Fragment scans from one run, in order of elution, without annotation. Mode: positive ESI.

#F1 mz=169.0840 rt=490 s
strong (>30%): 108.973 119.008 136.932
medium (5-30%): 56.966 76.930 80.921 88.995 118.920 124.111 150.999

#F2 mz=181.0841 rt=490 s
strong (>30%): 181.084
medium (5-30%): 84.960 88.956 116.986 149.009
weak (<5%): 119.019 134.942 151.927 162.992 164.930

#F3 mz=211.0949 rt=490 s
strong (>30%): 84.959 121.045 131.009 148.932 150.948 164.986 166.122 193.087 211.094
medium (5-30%): 190.939

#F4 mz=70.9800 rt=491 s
strong (>30%): 71.049
medium (5-30%): 70.979
weak (<5%): 70.940

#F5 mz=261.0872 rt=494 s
strong (>30%): 84.961 261.084
medium (5-30%): 116.068 139.043 141.022 183.001 192.934 215.061 239.143 242.942

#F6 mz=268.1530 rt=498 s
strong (>30%): 268.152
medium (5-30%): 100.077 208.096 233.067 235.913 235.953 236.949 249.968
weak (<5%): 236.839 236.915

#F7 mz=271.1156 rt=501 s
strong (>30%): 95.085 124.971 160.924 190.937 192.865 192.966 193.055 196.908 202.920 247.853

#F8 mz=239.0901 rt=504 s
strong (>30%): 160.939 161.046 188.946 192.936 200.930 206.954 215.865 220.930 221.041 239.089

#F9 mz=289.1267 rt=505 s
strong (>30%): 289.127
medium (5-30%): 217.105 261.096
weak (<5%): 167.039 191.951 217.991

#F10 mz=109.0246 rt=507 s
strong (>30%): 109.024
medium (5-30%): 74.931 76.932 76.997 79.014 99.950
weak (<5%): 86.973

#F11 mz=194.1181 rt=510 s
strong (>30%): 58.065 84.960 135.042 146.098 176.146 194.115
medium (5-30%): 101.962 110.057 133.084 134.098

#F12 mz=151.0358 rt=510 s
strong (>30%): 86.957 86.964 103.014 133.025
medium (5-30%): 72.937 80.966 84.957 88.999 118.974 119.011

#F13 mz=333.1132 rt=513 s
strong (>30%): 333.113
medium (5-30%): 142.000 158.063 198.181 214.872 239.111 245.113 250.911 268.920 315.902

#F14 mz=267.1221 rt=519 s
strong (>30%): 143.012 174.874 202.889 216.938 224.062 267.122
medium (5-30%): 55.054 134.940 157.872 220.878

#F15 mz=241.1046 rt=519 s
strong (>30%): 241.105
medium (5-30%): 122.943 182.102 191.940 204.911
weak (<5%): 162.934

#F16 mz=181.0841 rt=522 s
strong (>30%): 84.959
medium (5-30%): 88.951 88.995 93.012 121.009 132.906 134.941 135.943 162.948

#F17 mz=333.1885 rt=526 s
strong (>30%): 333.189
weak (<5%): 202.032 273.007 284.856 290.888 300.937 301.946 313.037 315.008 317.888

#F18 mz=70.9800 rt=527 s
strong (>30%): 71.049
medium (5-30%): 70.981
weak (<5%): 70.940 71.075

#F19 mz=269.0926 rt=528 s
strong (>30%): 82.065 138.989 160.896 170.975 171.027 175.004 213.900 218.931 218.995 250.920

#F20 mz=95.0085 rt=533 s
strong (>30%): 95.009
medium (5-30%): 62.981 77.006 85.992 92.992
weak (<5%): 63.986

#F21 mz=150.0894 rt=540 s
strong (>30%): 55.934 84.960 85.964
medium (5-30%): 71.927 72.936 85.945 87.960 88.001 102.019 122.954

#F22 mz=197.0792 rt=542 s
strong (>30%): 84.959 132.939 133.954 134.944 136.930 146.972 147.040 164.941 179.035 189.040

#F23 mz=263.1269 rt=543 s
strong (>30%): 263.126
medium (5-30%): 56.963 64.978 84.961 141.988 144.930 156.891 174.072 181.910 254.842

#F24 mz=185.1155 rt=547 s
strong (>30%): 125.061 130.947 135.023 136.984 152.980 185.114
medium (5-30%): 69.067 84.957 122.967 152.907

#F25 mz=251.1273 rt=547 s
strong (>30%): 251.126
medium (5-30%): 197.911 200.912 218.976 219.018 232.990
weak (<5%): 84.959 218.873 218.937 233.056

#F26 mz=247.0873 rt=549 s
strong (>30%): 84.960 140.916 173.050 247.087
medium (5-30%): 83.022 86.974 129.022 170.924 182.910 196.931

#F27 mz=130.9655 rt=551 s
strong (>30%): 84.960 130.965
medium (5-30%): 73.067 122.024

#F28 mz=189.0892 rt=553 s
strong (>30%): 81.071 83.014 84.958 97.936 102.955 170.979 189.090
medium (5-30%): 87.954

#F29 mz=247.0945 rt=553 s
strong (>30%): 140.916 247.092
medium (5-30%): 56.967 111.015 129.017 136.928 173.047 183.047 183.072 211.002

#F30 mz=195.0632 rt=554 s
strong (>30%): 84.958
medium (5-30%): 81.016 100.934 118.946 134.941 138.925 147.021 176.952 176.994 177.034

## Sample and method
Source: Mus musculus
Mass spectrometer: 6545 Q-TOF LC/MS
Preparation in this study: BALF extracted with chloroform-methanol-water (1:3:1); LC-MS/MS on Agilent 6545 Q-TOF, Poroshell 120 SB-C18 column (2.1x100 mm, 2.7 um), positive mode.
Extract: chloroform-methanol-water (1:3:1)
Health: ARDS model
Treatment: sham (no EV treatment)
Material: bronchoalveolar lavage fluid
Latitude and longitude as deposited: 40.00 N, 83.02 W
Title: Metadata upload MSV000089900 -GNPS - Untargeted metabolomics of mice BALF (treatment of ARDS with engineered EVs) (POSITIVE mode)
Accession: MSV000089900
